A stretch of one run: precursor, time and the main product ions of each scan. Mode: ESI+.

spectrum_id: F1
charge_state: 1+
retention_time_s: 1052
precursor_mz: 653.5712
MZ: [137.0084,151.0242,153.0035,155.0191,167.0189,169.0346,171.0139,185.0296,401.2899,419.3017,653.5715]
y: [3.5,3.9,6.7,3.3,16.3,9.7,9.6,30.2,1.6,1.7,100.0]

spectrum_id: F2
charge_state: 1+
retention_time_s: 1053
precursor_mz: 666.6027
MZ: [121.0138,137.0085,153.0034,155.0191,171.0139,178.0350,194.0299,389.2900,391.3056,407.3005,414.3214,625.5750,643.5872]
y: [13.4,53.5,98.1,27.6,100.0,4.3,5.4,6.0,52.4,4.0,4.6,5.2,46.6]

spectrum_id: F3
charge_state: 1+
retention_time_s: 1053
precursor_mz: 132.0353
MZ: [78.9996,79.9971,88.0048,89.0025,97.0099,98.0075,100.0142,111.0207,112.0182,115.9642,116.9720,117.9597]
y: [17.0,8.7,100.0,65.0,15.7,6.8,8.7,22.2,10.1,14.0,4.6,6.1]

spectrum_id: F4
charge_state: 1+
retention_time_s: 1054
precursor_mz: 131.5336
MZ: [53.9478,59.0612,62.9464,78.9995,88.0048,97.0102,111.0207,114.0909,115.9645]
y: [3.9,3.9,3.3,29.2,100.0,12.9,6.8,4.1,11.9]

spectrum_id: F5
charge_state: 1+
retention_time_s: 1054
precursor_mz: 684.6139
MZ: [121.0138,137.0085,153.0035,155.0191,162.0403,171.0139,178.0349,194.0299,389.2907,391.3056,414.3210,625.5760,643.5873,684.6144]
y: [6.2,22.0,46.9,23.2,3.3,100.0,4.5,8.5,3.8,28.4,3.4,3.6,40.9,34.1]

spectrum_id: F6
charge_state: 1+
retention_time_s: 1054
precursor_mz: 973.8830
MZ: [71.8862,81.0163,137.0083,153.0036,155.0189,171.0140,179.9311,210.9904,213.0069,214.9849,229.0016,252.2027,288.0040,290.9813,334.1536,337.1589,391.3051,643.5872,817.1047,872.0447,937.8632,938.8620]
y: [5.5,6.1,15.5,56.9,18.1,100.0,6.0,6.3,10.8,19.9,26.9,5.9,6.8,6.5,6.6,6.1,31.3,80.7,7.8,7.2,33.3,24.1]

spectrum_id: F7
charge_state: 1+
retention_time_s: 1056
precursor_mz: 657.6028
MZ: [135.0293,137.0086,151.0243,153.0035,153.0399,155.0192,167.0190,169.0347,171.0139,185.0297,387.3119,403.3064,405.3215,639.5917,657.6038]
y: [12.0,3.7,31.1,5.3,28.0,2.5,33.3,43.5,8.4,39.8,2.3,2.9,57.1,8.9,100.0]

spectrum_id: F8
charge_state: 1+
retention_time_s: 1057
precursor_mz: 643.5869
MZ: [121.0139,137.0085,153.0034,155.0191,171.0139,178.0353,194.0299,389.2897,391.3056,414.3213,643.5873]
y: [3.3,21.2,47.5,25.6,100.0,3.9,8.3,4.3,28.5,3.6,31.2]

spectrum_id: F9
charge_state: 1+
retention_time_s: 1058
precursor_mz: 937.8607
MZ: [180.9803,194.9960,196.9752,197.0116,198.9908,210.9907,213.0064,214.9857,223.0272,229.0014,230.9806,232.9964,236.0223,238.0016,247.0119,252.0172,435.2774,449.2930,937.8608]
y: [4.1,10.4,8.7,25.2,16.1,15.6,38.5,47.9,3.2,100.0,8.2,7.6,4.2,4.3,10.5,7.1,6.6,4.3,87.6]

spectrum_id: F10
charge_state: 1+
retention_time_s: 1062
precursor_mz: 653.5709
MZ: [137.0084,151.0242,153.0034,155.0191,167.0190,169.0346,171.0139,185.0296,401.2902,419.3014,653.5716]
y: [3.4,3.7,7.4,3.4,16.6,11.5,12.8,34.0,1.7,1.1,100.0]

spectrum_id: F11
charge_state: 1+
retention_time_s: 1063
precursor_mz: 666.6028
MZ: [121.0137,137.0084,153.0034,155.0190,162.0401,171.0138,178.0350,194.0300,389.2899,391.3055,407.3008,414.3214,625.5761,643.5869]
y: [14.1,56.4,100.0,23.4,3.3,82.2,4.2,5.0,4.7,44.5,3.1,3.2,3.9,39.4]

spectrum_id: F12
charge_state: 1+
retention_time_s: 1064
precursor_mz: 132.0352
MZ: [70.9920,78.9996,79.9972,88.0047,89.0025,97.0099,98.0076,100.0143,111.0204,112.0183,115.9642,116.9719,117.9596,118.9674]
y: [3.2,22.0,9.1,100.0,62.9,14.3,9.9,4.6,15.5,16.9,13.3,5.2,8.4,4.0]

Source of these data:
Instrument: Q Exactive
Method: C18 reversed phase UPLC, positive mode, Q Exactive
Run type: blank
Data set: Massive Cotton pos gutcontent faeces
